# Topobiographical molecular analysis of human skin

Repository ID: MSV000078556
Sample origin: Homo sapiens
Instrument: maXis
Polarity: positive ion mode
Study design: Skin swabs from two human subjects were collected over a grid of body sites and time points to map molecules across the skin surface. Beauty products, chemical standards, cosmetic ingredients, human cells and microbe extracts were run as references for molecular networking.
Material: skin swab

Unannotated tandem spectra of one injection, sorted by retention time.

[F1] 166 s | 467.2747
     Ion m/z      rel_int
    465.2161          999
    451.1746          972
    325.1368          918
    433.1585          891
    464.2649          783
    414.2410          756
     99.0543          729
    133.0520          729
    286.1465          729
    380.9127          729
    225.1153          702
    133.0995          675
    201.0314          675
    260.0916          675
    268.0815          675
    427.5129          675
    165.0500          648
    316.1928          648
    191.0828          621
    199.1415          621
    210.1157          621
    315.1286          621

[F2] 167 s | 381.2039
     Ion m/z      rel_int
    363.1557          999
    121.0387          563
    364.1603          144
     93.0516          111
    319.1104          107
    162.0674          101
    319.1635          101
    378.1316          101
    187.1416           91
    239.0984           91
    320.1718           87
    347.3236           87
    330.7198           84
    150.0949           80
    155.0685           80
    170.9899           80
    191.0662           80
    215.0668           80
    229.0820           80
    324.1184           80
    370.1902           80
    111.0391           77

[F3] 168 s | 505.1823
     Ion m/z      rel_int
    502.1280          999
    181.0478          681
    295.1316          300
    337.1096          282
    265.1397          254
    352.0751          245
    462.8479          245
    182.0500          236
    103.0412          227
    345.0856          227
    401.6920          227
    143.0572          218
    153.0493          218
    238.1127          218
    247.1021          218
    324.0678          218
    469.3033          218
    503.6155          218
    237.0072          209
    267.0310          209
    366.0879          209
    415.0182          209

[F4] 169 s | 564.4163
     Ion m/z      rel_int
    547.3337          999
    548.3361          279
    177.1115          256
    133.0859          255
    221.1373          123
    265.1656           94
    309.1913           65
    503.3038           56
    549.3371           49
    353.2179           47

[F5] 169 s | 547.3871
     Ion m/z      rel_int
    133.0859          999
    177.1118          414
    221.1405          328
    265.1643          228
    503.3070          176
    309.1924          146
    131.0682          134
    459.2794          127
    371.2313          111
    327.2003          109
    175.0957          107
    337.1085          107
    239.1433          104
    397.2442          102
    415.2518          100
    353.2144           88
    233.0837           84
    178.1177           82
    365.1380           75
    364.1598           63
    504.3089           63
    416.2520           61

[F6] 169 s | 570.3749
     Ion m/z      rel_int
    308.1581          999
    568.2966          916
    287.1429          888
    550.2375          888
    181.0486          860
    568.7469          777
    248.7991          749
    502.5813          749
    285.1352          722
    374.1141          694
    129.1000          666
    155.0481          666
    173.1259          666
    211.0621          666
    481.2687          666
    558.6172          666
    155.0704          638
    164.1038          638
    214.1245          638
    244.9972          638
    293.1268          638
    313.9273          638

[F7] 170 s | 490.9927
     Ion m/z      rel_int
    129.1007          999
    132.1023          842
    267.1567          806
    247.1264          789
    346.1724          613
    221.1196          596
    227.0764          543
    326.2267          526
    474.2740          526
    177.0853          508
    407.2300          491
    437.2358          491
    113.1105          473
    468.2574          473
    483.3140          456
    485.2829          456
    252.1297          438
    280.1281          438
    295.1248          438
    476.1593          438
    236.1380          421
    279.1849          421

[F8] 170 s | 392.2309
     Ion m/z      rel_int
    260.1501          999
    160.0614          259
    261.1504          222
    189.0635          208
    172.0606          197
    159.0745          120
    199.0927          120
    128.0764           98
    135.0448           98
    263.1034           98
    218.1128           95
    269.0916           95
    355.1634           95
    154.9887           91
    230.1155           91
    281.0773           91
    364.0876           91
    121.0387           87
    152.0695           87
    173.0631           87
    190.0700           87
    215.1515           87

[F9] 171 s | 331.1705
     Ion m/z      rel_int
    149.0598          999
    105.0340          215
    150.0624          110
    285.1150           86
    129.0535           84
    255.1025           76
    101.0550           74
    295.1317           74
    277.1205           63
    295.1658           55
    311.0918           55
    197.0094           53
    147.0603           51
    127.0457           49
    111.0440           47
    196.0673           47
    219.0849           47
    223.0845           47
    184.0040           45
    125.0959           43
    174.0846           43
    185.0831           43

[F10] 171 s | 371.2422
     Ion m/z      rel_int
    369.2250          999
    321.1260          361
    371.2449          287
    278.0954          240
    112.1105          231
    280.9740          231
    181.0868          222
    233.1019          222
    283.0173          222
    301.1495          222
    335.6737          222
    104.0346          213
    187.1512          213
    196.0283          213
    222.1451          213
    239.1047          213
    226.1396          203
    330.0478          203
    355.2009          203
    133.0972          194
    219.1505          194
    251.0589          194

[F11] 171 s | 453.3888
     Ion m/z      rel_int
    435.3230          999
    147.0472          759
    100.1128          658
    181.0467          582
    227.0909          569
    416.1084          506
    137.0576          443
    233.1139          443
    285.1115          430
    346.0798          392
    451.1715          380
    434.0035          354
    321.1259          342
    194.1178          329
    204.0106          304
    236.1165          304
    288.1390          304
    349.0264          304
    129.1360          291
    333.1068          291
    436.3344          291
    112.0746          278

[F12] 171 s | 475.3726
     Ion m/z      rel_int
    475.3785          999
    145.0511          542
    280.1979          508
    346.0724          508
    385.2163          474
    199.0730          457
    453.2315          457
    372.6962          440
    139.1088          423
    166.0886          423
    189.0889          423
    265.1143          423
    429.9416          406
    469.4756          406
    187.0940          390
    189.0270          390
    244.1451          390
    269.1078          390
    289.0843          390
    370.8753          390
     91.0563          372
    113.0935          372

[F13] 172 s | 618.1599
     Ion m/z      rel_int
    307.1505          999
    129.1011          801
    205.1142          720
    365.1329          549
    343.1964          531
    186.1273          504
    189.0842          468
    181.0550          441
    130.1078          396
    481.7393          396
    612.6507          387
    201.1216          360
    244.1281          360
    490.7508          351
    424.2263          342
    481.2180          342
    302.1347          324
    571.3133          324
    571.8754          324
    616.3643          324
    199.0694          315
    337.1073          306

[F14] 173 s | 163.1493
     Ion m/z      rel_int
    107.0711          999
    105.0335          515
    101.0976          294
    131.0484          137
     89.0621          114
    120.0891          114
    103.0565           99
    128.0629           88
    130.0505           88
    123.0762           84
    151.0688           84
    119.0050           80
    142.0674           76
    139.0527           72
    100.9928           61
    145.0183           50

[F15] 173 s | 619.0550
     Ion m/z      rel_int
    137.0577          999
    615.3464          892
    305.1369          838
    329.1888          767
    110.0683          732
    129.1038          732
    457.3172          732
    316.1540          714
    181.0480          696
    199.0707          678
    376.1743          678
    102.0548          642
    307.1490          642
    159.1099          624
    186.1220          606
    549.6594          589
    189.0810          571
    298.1348          571
    613.9780          571
    616.3500          571
    516.8956          553
    564.3741          517

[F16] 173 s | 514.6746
     Ion m/z      rel_int
    129.1008          999
    267.1569          597
    186.1225          550
    132.1012          449
    143.1187          354
    240.1367          296
    171.1138          280
    247.1253          270
    181.0467          243
    386.2494          227
    151.0422          222
    268.1641          222
    271.0998          222
    426.1822          222
    471.2543          222
    512.3062          217
    130.1042          206
    185.1155          201
    195.1108          201
    329.2092          196
    167.0701          190
    396.2256          190

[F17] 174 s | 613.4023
     Ion m/z      rel_int
    156.0797          999
    604.3014          999
    610.4005          999
    611.4001          999
    250.1430          971
    120.0760          888
    518.2931          888
    554.0729          888
    562.9391          860
    435.1631          805
    523.2476          805
    267.1090          777
    532.8095          777
    314.1562          749
    403.2118          749
    564.1898          749
    152.0450          722
    229.1183          722
    517.3340          722
    531.5116          722
    545.2817          722
    567.0837          722

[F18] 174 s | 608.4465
     Ion m/z      rel_int
    591.3580          999
    592.3641          667
    133.0851          394
    267.1528          210
    175.0968          126
    353.2196          111
    593.3554          105
    178.1134           96
    221.1336           96
    177.1132           94
    265.1632           90
    268.1596           79
    371.2236           77
    213.0772           75
    441.2781           73
    594.3673           64
    386.0988           60
    575.3278           60
    543.0927           58
    548.3426           58
    541.9673           56
    225.1004           54

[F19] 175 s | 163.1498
     Ion m/z      rel_int
    107.0701          999
    105.0337          367
    101.0982          302
    106.0356          131
    145.0144          105
     89.0602           77
    145.1287           71
    119.0846           69
    160.0765           60
    101.0169           54
    103.0553           51
    100.9893           49
    102.0948           47
    108.0728           47
    122.0667           47
    135.0331           47
    147.0487           45
    159.0293           45
    116.9657           43
    123.0770           43
    125.0790           43
    109.0746           41

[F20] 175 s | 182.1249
     Ion m/z      rel_int
    163.1330          999
    107.0708          126
    164.1353           91

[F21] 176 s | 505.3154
     Ion m/z      rel_int
    211.1695          999
    373.2204          241
    212.1735          191
    119.0820          178
    135.1174          164
    193.1622          132
    267.1582          132
    503.1573          103
    107.0855          101
    133.1012           95
    151.1476           93
    175.1510           93
    194.1604           77
    109.1058           74
    151.1124           72
    333.6697           72
    428.1422           69
     95.0840           66
    111.0813           66
    153.1305           64
    264.0667           64
    153.0296           61

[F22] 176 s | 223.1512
     Ion m/z      rel_int
    214.1224          999
    163.1309          764
    201.1132          655
    205.1225          530
    160.0791          468
    161.0743          468
    221.1163          468
    221.0797          453
    113.0428          437
    169.1181          437
    109.0643          421
    177.0932          421
    108.0327          390
    118.0758          390
    141.0762          374
    165.1369          374
    185.1114          374
    207.1362          359
    209.1543          359
    123.0837          343
    145.0210          343
    149.0154          343

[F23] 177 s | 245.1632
     Ion m/z      rel_int
    125.0962          999
    171.1012          697
    189.1109          611
    227.1280          315
     97.1020          199
    135.0797          179
    126.1004          135
    143.1046          132
    219.0910          132
    107.0865          128
    153.0910          119
    228.1298          115
    129.0232           97
    243.0686           97
    172.1049           90
    209.1509           90
    157.0540           71
    193.1221           71
    191.1818           62
    124.9725           60
    210.0525           60
    179.0699           57

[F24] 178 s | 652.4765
     Ion m/z      rel_int
    635.3840          999
    337.1047          425
    636.3895          419
    133.0862          189
    177.1128          136
    221.1365          119
    353.2138           94
    637.3896           85
    175.0950           64
    398.2542           64
    338.1089           56
    650.6932           56
    309.1894           50
    307.1446           49
    547.3310           43
    591.3557           43
    397.2432           42

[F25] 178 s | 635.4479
     Ion m/z      rel_int
    177.1104          999
    133.0871          912
    221.1394          839
    353.2161          473
    175.0952          386
    485.2899          313
    591.3562          273
    293.1323          266
    633.3364          266
    134.0917          260
    265.1654          260
    337.1010          260
    397.2538          260
    351.1754          246
    503.3037          246
    309.1851          240
    527.5544          227
    178.1161          213
    219.1197          213
    291.1161          213
    354.2125          213
    624.2827          213

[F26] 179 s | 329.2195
     Ion m/z      rel_int
    311.1278          999
    149.0593          940
    237.0916          446
    312.1328          358
    275.1072          299
    219.0807          247
    313.1951          188
    188.1010          181
    223.0701          177
    185.1161          166
    327.2104          166
    105.0335          159
    211.0754          147
    313.1437          147
    199.0748          136
    241.0863          136
    133.0875          133
    166.0752          129
    189.0901          118
    238.0965          114
    144.0817          111
    217.1077          111

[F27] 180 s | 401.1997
     Ion m/z      rel_int
    383.1501          999
    217.0869          822
    167.0712          815
    331.1141          538
    351.1236          519
    205.0863          476
    384.1544          384
    247.0960          380
    371.1511          369
    272.1508          361
    323.1253          353
    128.0649          323
    207.0656          323
    208.0542          323
    330.1072          288
    319.0956          280
    339.1245          273
    156.0542          265
    233.0593          246
    248.0888          246
    235.0706          238
    210.0706          234

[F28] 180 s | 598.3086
     Ion m/z      rel_int
    265.1060          999
    205.0862          639
    401.1589          431
    235.0959          250
    190.0615          216
    266.1091          214
    173.0590          209
    167.0698          166
    217.0861          163
    402.1657          121
    419.1726          110
    383.1495           95
    371.1488           94
    206.0902           92
    145.0633           90
    202.0710           88
    519.1621           88
    219.0993           87
    187.0749           75
    236.1005           74
    315.0841           74
    264.0741           72

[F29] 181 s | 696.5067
     Ion m/z      rel_int
    679.4086          999
    680.4126          318
    177.1113          139
    681.4112          130
    309.1861          112
    353.1975          112
    600.2006          112
    133.0852          108
    221.1381          106
    519.1625           92
    635.3690           90
    265.1656           88
    634.5626           78
    397.2476           75
    442.2936           75
    389.1952           73
    175.0951           69
    677.3658           69
    336.1839           67
    351.2215           63
    283.1747           61
    650.0565           59

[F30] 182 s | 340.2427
     Ion m/z      rel_int
    163.0751          999
    133.0859          483
    338.1103          411
    177.1118          317
    221.1401          292
    105.0337          230
    243.1534          174
    338.2014          164
    155.0987          139
    199.1245          119
    153.0887           99
    309.1951           92
    271.1371           84
    171.1056           79
    102.0659           74
    333.1396           72
    304.1517           69
    116.0130           67
    124.0783           67
    244.1567           67
    333.2013           67
    162.0837           64

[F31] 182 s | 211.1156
     Ion m/z      rel_int
    149.0591          999
    167.0693          405
    107.0863          396
    105.0356          366
    133.1005          356
    177.0525          317
    115.0527          267
    121.0676          257
    179.0672          257
    153.1404          247
    156.0126          247
    149.0955          237
    181.0494          237
    183.0452          237
    192.0900          237
    209.1199          237
    209.1543          237
    125.0969          228
    167.1066          228
    177.1012          228
     93.0651          218
     94.0747          218

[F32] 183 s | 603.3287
     Ion m/z      rel_int
    415.1636          999
    245.0692          444
    227.0588          287
    209.0497          239
    263.0790          219
    416.1674          163
    433.1736           63
    417.1667           49

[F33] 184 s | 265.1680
     Ion m/z      rel_int
    205.0854          999
    209.1154          598
    190.0621          573
    206.0889          377
    217.0882          369
    127.0525          360
    191.1083          336
    249.1454          319
    189.1248          303
    210.1281          287
    155.0591          278
    117.0725          262
    249.1086          262
    219.1153          254
     97.0640          246
    173.0567          238
    251.0346          229
    115.0558          221
    133.0995          221
    191.0828          221
    215.0320          221
    121.0607          213

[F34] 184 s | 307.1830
     Ion m/z      rel_int
    305.1347          999
    135.0795          434
    247.0909          321
    273.1543          273
    228.0692          264
    242.0900          264
    251.0747          264
    116.9895          255
    148.1164          245
    116.0559          236
    145.0482          236
    163.0739          236
    184.9816          236
    206.0833          236
    207.1035          236
    117.0534          226
    249.1253          226
    123.0816          217
    137.1368          217
    142.0911          217
    233.0928          217
    251.0999          217

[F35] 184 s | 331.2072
     Ion m/z      rel_int
    149.0598          999
    105.0326          278
    160.1345          120
    150.0633          102
    130.9909           92
    252.0649           89
    271.1797           89
    215.0961           86
    321.1546           86
    166.1374           83
    162.1409           80
    193.0557           80
    287.2069           80
    167.0712           77
    231.1149           77
    257.0641           77
    267.1579           77
    123.0507           74
    159.0746           74
    247.0804           74
    293.0928           74
    221.1336           71

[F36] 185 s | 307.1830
     Ion m/z      rel_int
    305.1366          999
    159.0771          822
    177.0536          685
    249.1536          646
    117.0555          627
    244.1484          568
    268.0914          548
     91.0564          529
    250.1463          529
    187.0588          490
     99.0465          470
    125.0947          470
    223.0648          470
    248.0815          470
    251.1611          470
    120.0543          450
    155.0457          450
    165.1599          450
    264.1055          450
    275.1195          450
    147.0730          431
    227.0256          431

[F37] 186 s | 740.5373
     Ion m/z      rel_int
    723.4387          999
    724.4357          638
    133.0850          432
    498.2050          331
    397.2322          301
    265.1382          296
    177.0959          236
    177.1144          230
    221.1400          230
    353.2132          225
    365.1336          201
    322.0923          189
    721.1977          189
    725.4575          183
    191.1296          177
    333.1688          177
    553.5538          177
    658.9783          177
    131.0744          171
    255.1424          171
    314.6852          171
    395.1968          171

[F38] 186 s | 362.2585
     Ion m/z      rel_int
    163.0752          999
    177.1124          288
    105.0352          286
    155.0966          189
    164.0765          189
    243.1532          138
    199.1260          134
    133.0881          128
    178.1148          107
    265.1633           95
    221.1392           93
    222.1423           86
    343.1521           86
    342.2205           76
    102.0688           62
    344.1519           62
    360.2271           62
    181.0574           60
    186.1164           56
    307.1968           52
    327.0424           52
    160.1370           51

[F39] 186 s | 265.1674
     Ion m/z      rel_int
    263.1277          999
    229.1461          721
    107.0822          684
    249.1509          684
    209.1152          647
    133.0743          536
    149.0519          518
    198.1357          500
    124.1160          481
    153.0912          481
    185.1175          481
    191.0676          481
    204.0562          481
    243.1088          481
    133.9910          462
    149.0956          462
    155.0655          462
    160.0742          462
    218.0718          462
    247.1304          462
    237.1045          444
     97.9710          426

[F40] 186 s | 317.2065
     Ion m/z      rel_int
    149.0596          999
    105.0332          436
    107.0489          266
    150.0616          137
    108.0513          103
    250.1022           77
    299.1497           70
    119.0543           67
    145.1049           67
    263.0984           67
    202.1041           65
    211.0708           65
     91.0545           62
    230.0914           62
    301.1013           62
    147.0778           59
    181.0414           59
    235.1645           59
    243.2173           59
    265.1728           59
    274.1047           59
    281.1645           59

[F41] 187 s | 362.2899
     Ion m/z      rel_int
    163.0754          999
    326.2324          449
    105.0333          301
    251.2010          276
    308.2226          229
    233.1903          133
    133.0873           84
    164.0797           80
    327.2354           70
    252.1991           69
    269.2156           63
    309.2233           57
    106.0376           55
    280.2256           52
    109.1003           46
    165.0501           45
    268.2000           45
    360.2008           45
    200.1281           43

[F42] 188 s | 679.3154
     Ion m/z      rel_int
    365.1360          999
    337.1061          511
    366.1371          190
    573.2869          126
    573.7902          112
    338.1053          110
    181.0532           77
    335.1820           61
    367.2029           61
    275.0865           59
    482.2919           55
     97.0659           53
    110.0348           52
    578.3173           52
    379.1726           50
    301.1097           48
    414.2048           48
    631.3616           48
    164.0758           46
    177.1039           46
    466.7831           46
    187.1132           45

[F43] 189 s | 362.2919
     Ion m/z      rel_int
    163.0756          999
    164.0784          467
    105.0339          300
    248.1383          192
    167.0768          177
    243.1004          141
    251.1998          141
    344.1641          130
    106.0344          123
    105.0694          116
    187.1023          101
    267.1612          101
    149.1005           98
    236.0435           98
    321.6680           98
    123.1147           94
    153.0224           94
    339.1873           94
    107.0514           90
    221.0768           90
    283.1278           90
    325.0035           90

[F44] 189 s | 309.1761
     Ion m/z      rel_int
    291.1324          999
    307.1523          230
    292.1320          153
    266.1937           83
    147.0465           78
    209.1659           78
    209.1113           75
    211.1469           75
    297.1128           75
    131.0546           72
    281.1375           72
    111.0772           69
    245.0408           69
    251.1666           69
    280.1349           69
    305.1027           69
    307.1112           69
    130.0755           66
    167.1435           66
    212.0193           66
    223.1420           66
    240.0650           66

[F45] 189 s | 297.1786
     Ion m/z      rel_int
    133.0650          999
    107.0485          525
    191.1070          379
    134.0667          181
    135.0802          137
    282.1910          134
    219.1371          130
    277.0853          130
    223.0691          127
    264.1347          127
    107.0832          124
    275.2515          124
     95.0860          118
    177.0902          115
    251.1083          111
    193.1182          108
    123.1235           95
    116.0752           92
    121.0445           92
    105.0724           89
    151.1125           89
    105.8739           83

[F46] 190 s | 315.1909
     Ion m/z      rel_int
    107.0489          999
    149.0597          688
    133.0647          599
    177.0903          245
    105.0337          238
    105.0703          178
    191.1076          135
    134.0695          129
    150.0646           96
    121.0657           76
    192.1075           75
    108.0534           66
    103.0558           55
    282.2164           48

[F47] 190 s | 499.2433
     Ion m/z      rel_int
    207.0979          999
    337.1033          983
    338.1078          835
    229.0522          737
    496.1926          557
    181.0482          508
    289.1985          475
    343.1055          475
    496.6982          475
    460.7463          442
    153.0584          410
    291.1221          410
    301.1704          393
    419.8525          393
    441.1616          393
    442.0724          393
    159.0947          377
    171.0395          377
    186.1246          377
    193.0226          377
    215.0175          377
    267.1555          377

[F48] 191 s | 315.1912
     Ion m/z      rel_int
    149.0602          999
    107.0491          456
    105.0338          381
    150.0638          173
    237.0878          145
    133.0650          129
    159.0821          110
    221.0591           96
    106.0370           80
    191.1029           75
    190.0811           70
    113.0936           68
    166.0785           61
    129.0706           59
    165.0644           59
    179.1125           59
    192.0598           59
    209.1151           59
    127.1108           56
    175.1435           56
     79.1104           54
    245.1498           54

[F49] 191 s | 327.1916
     Ion m/z      rel_int
    137.0594          999
    163.0748          907
    325.1978          858
    295.1323          618
    133.0628          423
    285.2764          359
    151.0738          313
    187.1131          214
    203.1116          191
    251.2014          183
    184.1416          179
    131.0490          172
    163.1120          172
    185.1385          172
    115.0557          145
    211.1257          126
    269.2091          126
    296.1388          126
    209.1526          122
    145.0633          118
    201.1894          118
    305.6829          118

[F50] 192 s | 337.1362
     Ion m/z      rel_int
    335.1807          999
    139.0527          356
    261.0867          299
    166.0631          287
    190.1578          287
    161.0617          276
    175.1514          276
    244.1173          276
    286.1971          276
    319.2051          276
    113.0302          264
    269.0786          264
    138.0627          253
    283.0140          253
    247.0898          241
    249.0344          241
    279.1607          241
    123.1235          230
    210.1533          230
    233.1232          230
    257.2427          230
    296.8660          230

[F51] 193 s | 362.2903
     Ion m/z      rel_int
    163.0758          999
    326.2320          996
    251.2013          634
    233.1899          432
    327.2386          351
    280.2242          317
    308.2207          311
    105.0333          303
    164.0778          233
    217.1077          222
    252.2066          180
    234.1934          123
    109.1033          121
    173.0793          121
    344.2370          121
    215.1816          118
    309.2245          118
    230.0674          115
    269.2100          115
    270.2148          112
    149.0592          104
    182.1149           95

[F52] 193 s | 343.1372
     Ion m/z      rel_int
    163.0756          999
    105.0333          634
    181.0504          201
    149.0603          164
    265.0184          150
    283.0267          134
    238.0533          132
    325.0901          100
    150.9844           96
    133.9726           85
    164.0842           71
    132.9747           69
    239.0582           66
    267.0240           59
    341.2129           52
    183.1340           49
    238.0945           49
    334.1967           49
    131.0910           47
    146.0933           46
    147.1212           46
    308.2222           46

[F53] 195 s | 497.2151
     Ion m/z      rel_int
    151.0396          999
    185.0818          404
    313.0919          298
    169.0496          220
    295.0809          200
    125.0597          148
    153.0551          147
    152.0436          110
    123.0416           68
    338.1057           67
    139.0399           59
    296.0832           52
    108.0198           49
    275.0890           48
    298.1545           48
    154.0618           42
    279.1412           42

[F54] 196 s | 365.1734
     Ion m/z      rel_int
    243.0955          999
    139.0714          736
    185.1202          736
    326.2402          736
    327.2250          719
    363.1830          719
    281.1207          631
    217.0760          578
    209.1183          561
    251.2004          561
    268.0620          526
    106.0355          491
    176.0840          491
    323.1028          491
    205.1824          473
    201.1075          456
    247.0911          456
    251.0085          456
    282.1583          456
    214.1494          438
    223.1360          438
    251.1161          438

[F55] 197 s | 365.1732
     Ion m/z      rel_int
    251.1256          999
    363.1860          922
    309.1616          892
    195.0984          676
    349.1768          538
    346.2426          430
    221.2008          415
    264.0956          415
    326.2323          415
    105.0346          400
    285.1047          400
    206.1117          384
    293.1357          384
    210.0436          369
    232.0981          369
    243.0989          369
    305.1823          369
    310.1616          369
    129.0231          354
    179.0910          354
    213.0742          354
    301.1701          354

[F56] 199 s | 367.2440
     Ion m/z      rel_int
    365.1353          999
    251.1249          112
    365.1906           80
    309.1670           76
    293.1352           54
    351.2028           42
    291.1558           40

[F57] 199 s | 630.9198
     Ion m/z      rel_int
    629.3879          999
    628.8851          842
    622.3467          684
    481.2673          644
    393.2029          631
    195.1248          565
    133.0860          526
    628.3806          500
    620.8580          487
    365.1346          460
    319.1430          447
    619.8738          434
    197.0848          381
    434.0578          381
    446.4388          381
    494.0689          368
    151.0343          355
    345.2262          342
    600.3340          342
    628.7205          342
    101.0690          329
    136.0749          329

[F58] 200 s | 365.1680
     Ion m/z      rel_int
    309.1650          999
    251.1271          749
    182.9323          381
    363.2120          381
    167.0355          368
    269.1635          368
    287.1093          355
    171.1123          342
    209.0940          342
    192.0405          329
    275.1723          329
    291.0847          329
    127.1130          302
    136.0842          302
    145.1025          302
    190.0920          302
    225.0707          302
    237.1199          302
    282.0783          302
    350.1963          302
     99.0445          289
    105.0755          289

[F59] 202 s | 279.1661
     Ion m/z      rel_int
    211.0732          999
    225.0907          969
    199.0760          954
    237.0916          923
    232.1706          893
    149.0244          848
    116.0623          575
    213.0889          575
    105.0340          545
    249.1065          530
    238.0941          500
    113.0281          469
    255.0567          469
    151.0318          424
    193.0888          424
    205.0685          394
    214.0855          394
    141.0711          378
    205.1198          378
    270.1167          378
    101.0870          363
    178.0786          363

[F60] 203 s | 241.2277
     Ion m/z      rel_int
    123.1174          999
    221.1182          386
    225.1499          386
    239.1249          348
    203.0702          341
    105.0307          295
    239.0905          265
    163.0748          257
    202.0809          257
    239.0495          257
    232.0814          219
    229.0793          212
    135.0864          204
    173.0789          204
    125.1325          197
    209.0649          189
    217.0601          189
    220.0865          189
    155.1028          182
    156.0425          182
    214.0739          182
    223.0944          182

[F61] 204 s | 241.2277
     Ion m/z      rel_int
    101.0598          999
    173.0508          795
    209.1543          648
    110.1070          555
    139.0761          555
    195.0469          555
    207.1407          537
    179.0352          518
    200.0938          518
    141.9750          500
    219.0552          500
    163.0761          481
    182.1022          481
    156.0697          462
    203.0605          462
    203.1059          462
    215.1806          462
    221.0649          462
    239.0555          462
    106.1215          444
    184.1038          444
    187.0587          444

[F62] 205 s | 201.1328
     Ion m/z      rel_int
    111.0434          999
    129.0553          493
    101.0596          429
    147.0670           99
    130.0577           95
    112.0458           81
    102.0619           77
    155.1044           75
    179.0831           52
    114.9789           50
    161.1247           50
    152.0670           48
    186.0566           48
    199.0910           48
    139.0979           44
    117.0582           42
    137.0966           42
    183.1039           42

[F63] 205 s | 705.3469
     Ion m/z      rel_int
    181.0500          999
    365.1346          681
    343.1027          423
    182.0525          246
    366.1433          156
    435.1683          140
    183.0523          131
    163.0771          128
    139.0854          125
    200.0572          115
    529.3091          112
    344.1036           96
    409.9104           96
    123.0131           93
    406.2436           93
    619.3741           93
    264.1377           90
    559.2797           90
    139.0526           87
    219.1051           87
    382.2409           87
    129.0796           84
